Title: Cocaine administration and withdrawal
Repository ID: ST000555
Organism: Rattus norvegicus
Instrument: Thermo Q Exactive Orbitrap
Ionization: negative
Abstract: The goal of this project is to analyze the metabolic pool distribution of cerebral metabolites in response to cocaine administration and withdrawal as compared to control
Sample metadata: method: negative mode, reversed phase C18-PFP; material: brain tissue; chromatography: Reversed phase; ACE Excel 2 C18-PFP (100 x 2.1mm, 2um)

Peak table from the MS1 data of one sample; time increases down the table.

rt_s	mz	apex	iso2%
303	471.4	6.7e3	-
303	889.8	5.8e3	-
303	934.3	5.6e3	-
303	637.4	5.4e3	-
304	353.2	1.6e4	-
304	184.1	1.5e4	-
304	206.4	1.3e4	-
304	230.2	1.3e4	-
304	436.7	1.1e4	-
304	560.4	7.9e3	-
304	704.7	6.7e3	-
304	854.8	6.2e3	-
304	366.4	5.5e3	-
304	194.1	3.8e4	-
304	291.3	1.6e4	-
304	848.1	9.0e3	-
304	630.4	7.6e3	-
304	903.7	7.6e3	-
304	695.4	6.1e3	-
304	743.9	6.1e3	-
304	811.3	5.9e3	-
305	361.1	2.5e4	-
305	956.9	1.3e4	-
305	383.0	1.1e4	-
305	396.2	1.1e4	-
305	480.3	8.8e3	-
305	495.3	6.6e3	-
305	149.1	6.0e3	-
305	393.1	5.8e3	-
305	643.3	5.6e3	-
305	185.1	2.8e4	-
305	657.1	1.4e4	-
305	356.6	1.0e4	-
305	292.2	9.0e3	-
305	385.3	8.5e3	-
305	406.4	7.4e3	-
305	205.2	7.1e3	-
305	370.3	6.6e3	-
305	348.6	6.1e3	-
305	571.3	6.1e3	-
305	672.6	6.0e3	-
305	850.0	6.0e3	-
305	924.1	5.7e3	-
305	517.1	2.5e4	-
305	209.2	1.7e4	-
305	479.3	1.4e4	-
305	502.3	6.1e3	-
305	943.2	5.4e3	-
306	412.3	1.2e4	-
306	245.2	9.1e3	-
306	926.2	7.0e3	-
306	621.4	6.4e3	-
306	375.3	6.2e3	-
306	963.6	5.6e3	-
306	900.4	2.0e4	-
306	430.4	1.1e4	-
306	382.4	9.3e3	-
306	981.1	7.7e3	-
306	609.2	7.2e3	-
306	688.2	7.1e3	-
306	459.3	6.7e3	-
306	829.7	5.9e3	-
306	458.3	5.6e3	-
306	976.4	5.5e3	-
306	782.5	5.5e3	-
307	315.3	3.8e4	-
307	463.2	2.3e4	-
307	809.3	1.4e4	-
307	101.0	1.3e4	-
307	420.6	1.2e4	-
307	499.3	9.8e3	-
307	264.6	9.7e3	-
307	325.3	9.7e3	-
307	411.3	7.1e3	-
307	777.2	7.1e3	-
307	444.2	6.9e3	-
307	831.0	5.8e3	-
307	581.3	5.7e3	-
307	771.0	5.4e3	-
307	301.1	2.3e4	-
307	233.2	1.2e4	-
307	432.3	1.2e4	-
307	363.3	9.2e3	-
307	939.0	8.2e3	-
307	644.5	7.6e3	-
307	854.4	7.5e3	-
307	785.2	7.1e3	-
307	786.0	6.3e3	-
307	761.4	6.0e3	-
308	288.1	1.8e4	-
308	703.2	9.1e3	-
308	899.3	9.1e3	-
308	828.5	7.4e3	-
308	474.5	7.4e3	-
308	998.1	6.4e3	-
308	745.4	6.3e3	-
308	367.4	6.2e3	-
308	880.4	5.9e3	-
308	763.7	5.7e3	-
308	337.2	2.6e4	-
308	329.3	2.4e4	-
308	498.3	2.3e4	-
308	701.3	1.3e4	-
308	979.6	1.1e4	-
308	917.6	8.7e3	-
308	362.2	8.6e3	-
308	401.2	8.2e3	-
308	526.5	7.0e3	-
308	915.3	5.9e3	-
308	512.9	5.8e3	-
308	717.3	5.6e3	-
308	885.3	1.6e4	-
308	701.0	1.2e4	-
308	715.3	1.2e4	-
308	740.1	1.2e4	-
308	975.4	1.1e4	-
308	973.0	1.1e4	-
308	421.5	1.0e4	-
308	846.3	8.0e3	-
308	743.4	7.6e3	-
308	562.7	7.5e3	-
308	953.1	6.8e3	-
308	427.3	6.7e3	-
308	755.0	6.3e3	-
308	845.0	6.0e3	-
308	654.4	5.5e3	-
309	679.2	2.9e4	-
309	448.5	2.6e4	-
309	951.5	1.2e4	-
309	408.4	9.5e3	-
309	305.2	9.5e3	-
309	416.3	9.1e3	-
309	722.1	7.1e3	-
309	723.1	6.9e3	-
309	991.3	6.3e3	-
309	742.3	5.5e3	-
309	457.3	3.6e4	-
309	402.2	3.5e4	-
309	319.3	3.4e4	-
309	808.1	2.7e4	-
309	475.2	1.1e4	-
309	340.5	1.1e4	-
309	514.2	7.6e3	-
309	894.1	7.1e3	-
309	943.5	6.9e3	-
309	739.0	5.5e3	-
310	381.3	1.9e4	-
310	470.5	1.8e4	-
310	496.3	1.7e4	-
310	129.0	1.5e4	-
310	634.8	1.3e4	-
310	506.3	1.2e4	-
310	897.1	1.1e4	-
310	954.0	1.1e4	-
310	859.8	1.1e4	-
310	821.3	9.8e3	-
310	497.2	9.1e3	-
310	664.6	8.4e3	-
310	955.4	8.0e3	-
310	501.3	6.8e3	-
310	602.2	6.6e3	-
310	983.5	6.1e3	-
310	431.3	1.6e4	-
310	470.8	1.3e4	-
310	741.2	1.1e4	-
310	525.2	1.1e4	-
310	471.7	1.1e4	-
310	498.8	1.0e4	-
310	467.5	1.0e4	-
310	730.3	9.7e3	-
310	868.7	9.7e3	-
310	855.4	9.1e3	-
310	310.5	9.1e3	-
310	811.6	8.9e3	-
310	787.5	8.7e3	-
310	612.4	8.6e3	-
310	161.1	7.4e3	-
310	468.3	7.4e3	-
310	484.3	6.6e3	-
310	909.2	6.3e3	-
310	693.4	6.1e3	-
310	614.3	6.0e3	-
310	423.6	5.6e3	-
310	841.2	5.5e3	-
310	494.3	1.9e4	-
310	824.2	1.4e4	-
310	245.0	1.3e4	-
310	203.2	1.3e4	-
310	437.4	1.3e4	-
310	926.3	1.2e4	-
310	806.4	1.0e4	-
310	810.8	9.9e3	-
310	376.3	7.7e3	-
310	999.1	7.7e3	-
310	465.1	7.5e3	-
310	804.3	6.9e3	-
310	954.6	5.9e3	-
310	601.3	5.5e3	-
311	910.2	2.5e4	-
311	263.3	2.4e4	-
